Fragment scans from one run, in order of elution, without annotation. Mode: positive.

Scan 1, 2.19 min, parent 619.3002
267.211:100
493.289:54
273.059:53
493.126:48
499.350:45
376.725:44
305.695:44
603.287:41
385.176:36
321.387:26

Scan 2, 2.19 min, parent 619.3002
476.130:100
319.216:80
377.311:69
453.130:66
513.200:57
506.312:53
522.302:49
561.361:46
352.096:45
499.351:44

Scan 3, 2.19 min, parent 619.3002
499.359:100
217.054:57
500.368:40
435.183:39
283.111:35
101.057:35
291.067:32
539.357:32
227.192:31
335.202:30

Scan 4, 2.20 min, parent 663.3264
663.331:100
196.131:9
196.078:7
316.151:6
514.224:6
117.089:6
598.170:6
238.184:6
404.120:6
585.311:5

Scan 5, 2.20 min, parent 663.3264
663.334:100
57.068:20
186.053:19
544.380:18
306.114:13
242.997:13
228.061:13
370.198:12
120.043:12
81.069:12

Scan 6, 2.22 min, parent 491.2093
491.213:100
435.159:26
414.770:14
391.152:9
123.089:8
426.134:4
344.194:4
465.274:4
466.296:2
437.161:2

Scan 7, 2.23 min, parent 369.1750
179.083:100
369.177:21
268.264:19
180.090:17
130.095:15
202.215:11
84.082:11
178.086:11
269.257:9
227.157:9

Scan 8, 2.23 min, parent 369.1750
179.082:100
84.079:25
238.101:21
192.017:15
105.029:14
195.076:11
170.102:10
185.066:10
249.124:9
180.090:9

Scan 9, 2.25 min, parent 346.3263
284.300:100
88.077:26
114.089:19
328.322:15
285.300:13
85.103:12
88.038:11
328.106:10
200.062:6
332.252:4

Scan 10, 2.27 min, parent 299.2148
282.280:100
208.078:27
88.073:22
169.058:16
273.155:16
125.096:16
283.293:15

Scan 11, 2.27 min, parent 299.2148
299.218:100
282.279:5
240.267:4
106.084:4
55.019:4
88.073:4
246.238:2
100.076:1
284.290:1
104.990:1

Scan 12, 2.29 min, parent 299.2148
282.279:100
283.279:15
86.061:10
62.983:5
284.285:4
85.101:3

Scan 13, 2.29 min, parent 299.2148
282.277:100
100.074:24
283.281:17
284.294:11
85.099:10
57.072:9
299.216:6
140.069:4
70.064:4
181.082:4

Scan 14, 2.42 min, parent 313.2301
313.233:100
57.066:8

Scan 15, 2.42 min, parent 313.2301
313.234:100
298.180:8

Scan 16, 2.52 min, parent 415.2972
102.071:100
363.180:26
372.177:17

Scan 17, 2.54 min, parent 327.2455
327.271:100

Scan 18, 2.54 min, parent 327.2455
283.198:100
98.121:60
212.165:58

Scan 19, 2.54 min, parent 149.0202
93.051:100
121.051:89
65.056:88
122.049:45
63.059:32
89.078:29
108.106:24

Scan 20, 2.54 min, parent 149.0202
93.053:100
65.057:79
121.050:73
105.095:13
79.072:13
91.071:10
95.056:9
94.058:5
122.062:5

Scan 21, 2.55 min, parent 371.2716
358.086:100

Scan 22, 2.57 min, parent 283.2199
283.222:100
236.120:12
89.061:10
121.103:6
83.082:4
229.219:3

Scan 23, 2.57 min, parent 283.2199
283.223:100
89.056:83
71.084:62
109.103:30
69.071:26
147.116:19
257.130:19
253.156:17
211.204:16
170.057:10

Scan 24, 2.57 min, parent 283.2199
57.050:100
196.037:67
60.077:56
132.051:24
96.050:23
251.980:18
92.056:14
198.139:10

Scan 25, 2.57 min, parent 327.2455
310.308:100
177.114:40
273.069:36
282.172:22
323.262:16
313.251:15
243.134:11
233.194:6

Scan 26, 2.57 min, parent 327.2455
327.247:100
310.306:67
311.313:29
268.300:18
312.321:12
268.262:11
282.282:8
286.299:8
113.096:5
207.209:5

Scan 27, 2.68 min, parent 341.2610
118.083:100
106.090:80
133.104:71
307.263:63
216.270:58
72.081:53
81.073:52
283.265:40
213.066:31
157.012:18

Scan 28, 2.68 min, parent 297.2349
297.239:100
297.201:5
297.177:3

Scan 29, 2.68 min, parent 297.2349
297.236:100
253.152:70
282.271:50
159.111:49
248.987:40
255.145:33
91.055:28
114.908:5

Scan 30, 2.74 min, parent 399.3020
399.307:100
283.265:14
284.270:5
97.104:3
269.185:3
296.299:2
206.151:2
88.073:1
312.186:1
87.028:1

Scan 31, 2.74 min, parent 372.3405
283.262:100
372.345:48
284.267:14
312.323:9
87.043:6
285.270:6
71.084:5
85.099:3
95.085:3
209.088:3

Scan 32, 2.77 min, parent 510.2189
510.225:100
455.154:12
240.088:6
350.082:5
449.436:5
157.121:4
205.102:4
239.140:4
269.095:3
493.332:3

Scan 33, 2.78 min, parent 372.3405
283.260:100
284.261:22
71.084:9
191.179:9
95.088:9
285.266:8
327.240:5
174.013:5

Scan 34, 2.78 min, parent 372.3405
283.263:100
284.266:22
87.044:3
90.091:3
327.225:3
312.318:3
285.266:3
191.145:2
55.052:2
123.089:2

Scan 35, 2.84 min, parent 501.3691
501.375:100
280.156:11
223.142:10
59.058:8
267.201:6
283.053:5
438.333:5
367.278:5
487.376:4
431.081:4

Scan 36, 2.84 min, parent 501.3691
501.368:100
133.084:21
280.149:13
215.126:13
430.305:10
399.289:10
366.237:9
455.214:6
81.070:6
203.119:5

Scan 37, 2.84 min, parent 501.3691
501.375:100
106.062:43
97.067:28
312.291:22
122.095:21
123.044:19
458.282:17
234.142:13
457.203:12
149.088:12

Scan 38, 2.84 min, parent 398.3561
398.361:100
310.314:12
205.117:8
87.047:8
338.338:7
191.107:5
137.836:4
171.134:3
363.267:3
168.079:2

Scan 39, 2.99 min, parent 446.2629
390.206:100
91.054:93
391.205:41
372.191:20
181.102:20
298.140:16
192.103:13
73.046:12
182.114:10
227.194:10

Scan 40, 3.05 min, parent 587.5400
587.547:100
587.369:1
587.414:1
587.458:1

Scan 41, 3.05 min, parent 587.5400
587.547:100
256.270:3
264.038:3
303.043:2
69.071:2
324.992:2
376.222:1
584.746:1
312.304:1
514.455:1

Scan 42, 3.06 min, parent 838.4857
838.497:100
99.122:11
555.433:8
670.185:5
836.628:5
564.263:5
493.353:5
821.525:5
550.116:3
591.294:3

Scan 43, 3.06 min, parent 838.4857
838.487:100
291.231:19
520.351:18
430.913:15
233.169:15
242.182:15
163.113:15
765.443:14
59.047:10
797.466:8

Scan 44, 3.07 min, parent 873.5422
873.552:100
274.188:2
251.120:1
715.504:1
577.120:1

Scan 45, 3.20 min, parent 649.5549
649.564:100
326.000:8
85.104:7
311.298:6
55.050:6
353.192:5
69.069:5
309.268:5
109.100:5
295.261:4

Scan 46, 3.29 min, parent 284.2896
284.293:100
88.073:21
57.069:15
102.089:14
62.058:11
114.126:11
130.126:9
74.064:9

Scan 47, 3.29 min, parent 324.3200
324.323:100
324.251:15
324.661:5

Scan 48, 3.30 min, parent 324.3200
324.322:100
95.084:21

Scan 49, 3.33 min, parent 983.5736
983.585:100
915.592:33
916.594:18
937.586:17
938.588:13
917.620:6
939.595:5
938.670:3
818.644:3
834.111:2

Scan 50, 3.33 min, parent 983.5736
915.603:100
916.602:68
937.573:31
917.598:27
938.581:18
983.585:17
918.597:11
233.178:7
939.622:7
940.586:6

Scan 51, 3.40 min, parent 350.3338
350.336:100
124.078:20

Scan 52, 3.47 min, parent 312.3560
312.360:100
203.999:3

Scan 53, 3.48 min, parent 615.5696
308.254:100
587.244:75
109.099:64
582.474:46
185.805:37
474.418:36
613.414:33
371.097:26
125.100:23
612.056:22

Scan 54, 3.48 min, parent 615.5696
615.577:100
87.042:4
307.265:3
601.691:3
470.174:3
70.063:3
339.283:2
309.267:2
312.328:2
308.281:2

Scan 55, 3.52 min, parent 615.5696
599.471:100
117.088:98
414.042:78
353.357:69
169.116:57
86.093:57
597.511:56
376.253:54
133.083:50
87.050:44

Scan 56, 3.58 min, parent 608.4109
608.418:100
197.970:3
254.213:2
151.071:2
59.045:2
85.099:2
572.494:2
605.067:1
590.584:1
308.237:1

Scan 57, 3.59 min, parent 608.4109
283.260:100
306.277:51
86.096:51
353.377:38
64.976:30
268.274:28
129.124:27
167.104:25
490.452:25
330.323:22

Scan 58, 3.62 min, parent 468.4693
468.475:100
230.250:22
202.213:2
212.240:2
71.083:1
265.957:1
141.166:1
259.277:1
283.264:1
350.243:1

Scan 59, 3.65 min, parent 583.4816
583.487:100
283.257:62
241.211:48
88.041:44
206.139:41
311.290:31
256.258:30
530.400:28
446.397:27
205.101:26

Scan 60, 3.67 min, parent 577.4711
577.479:100
490.037:3
355.063:3
356.073:3
324.339:2
562.459:2
562.504:2
563.544:1
367.363:1
273.120:1

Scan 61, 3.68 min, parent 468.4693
468.475:100
230.255:4
382.385:2
451.305:2
423.326:2
265.949:2
451.365:2
202.220:2
231.255:2
283.259:1

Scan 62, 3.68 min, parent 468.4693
230.247:100
212.235:19
57.068:11
231.247:9
258.272:7
283.254:6
232.256:6
203.216:6
283.272:6
71.083:6

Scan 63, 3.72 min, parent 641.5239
641.531:100
311.302:11
254.292:10
283.255:9
639.168:3
577.029:3
638.251:1

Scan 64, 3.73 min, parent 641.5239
641.533:100
601.454:16
72.090:13
171.201:12
415.267:10
540.442:5
304.977:5
403.355:4
169.197:3
467.021:3

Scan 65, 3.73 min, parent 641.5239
641.530:100
283.267:19
513.440:15
133.089:11
151.146:11
84.080:9
99.119:8
107.072:8
603.423:7
357.293:7

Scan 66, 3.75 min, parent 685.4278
685.439:100
685.915:1
684.173:1

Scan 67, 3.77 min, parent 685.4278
685.437:100
685.619:1

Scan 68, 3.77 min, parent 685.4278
685.437:100
424.344:1

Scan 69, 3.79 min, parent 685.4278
685.437:100
685.354:1

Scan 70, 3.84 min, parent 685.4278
685.437:100
685.671:1
685.550:1

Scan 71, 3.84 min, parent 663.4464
495.264:100
439.199:50
496.266:47
383.137:20
57.070:15
551.321:15
440.201:14
497.268:10
552.332:9
327.080:8

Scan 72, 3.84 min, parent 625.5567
625.564:100
580.780:1
57.031:1

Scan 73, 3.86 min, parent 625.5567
625.563:100
308.259:1

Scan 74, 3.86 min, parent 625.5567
625.562:100
551.041:2
283.256:2
227.110:1
367.376:1
365.358:1
256.258:1
158.955:1

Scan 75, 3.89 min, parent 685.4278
685.435:100
296.100:1

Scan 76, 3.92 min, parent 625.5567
625.565:100
516.383:1
524.365:1

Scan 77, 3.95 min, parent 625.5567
625.561:100
624.040:1

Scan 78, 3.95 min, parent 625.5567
625.563:100
370.310:1
265.191:1
567.534:1

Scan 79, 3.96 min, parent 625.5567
625.563:100
466.292:6
254.250:6
313.326:5
306.277:4
303.004:4
356.352:3
591.345:3
282.289:3
311.290:2

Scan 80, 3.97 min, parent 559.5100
559.518:100
452.374:1

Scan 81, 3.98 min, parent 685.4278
685.437:100
645.004:2

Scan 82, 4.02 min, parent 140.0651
58.064:100
52.030:21
126.050:12
59.932:5
78.035:4
70.064:4

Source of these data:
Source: Antarctic bacteria
Acquired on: Agilent QTOF
Treatment: sodium nitroprusside (SNP)
Medium: M2
Study: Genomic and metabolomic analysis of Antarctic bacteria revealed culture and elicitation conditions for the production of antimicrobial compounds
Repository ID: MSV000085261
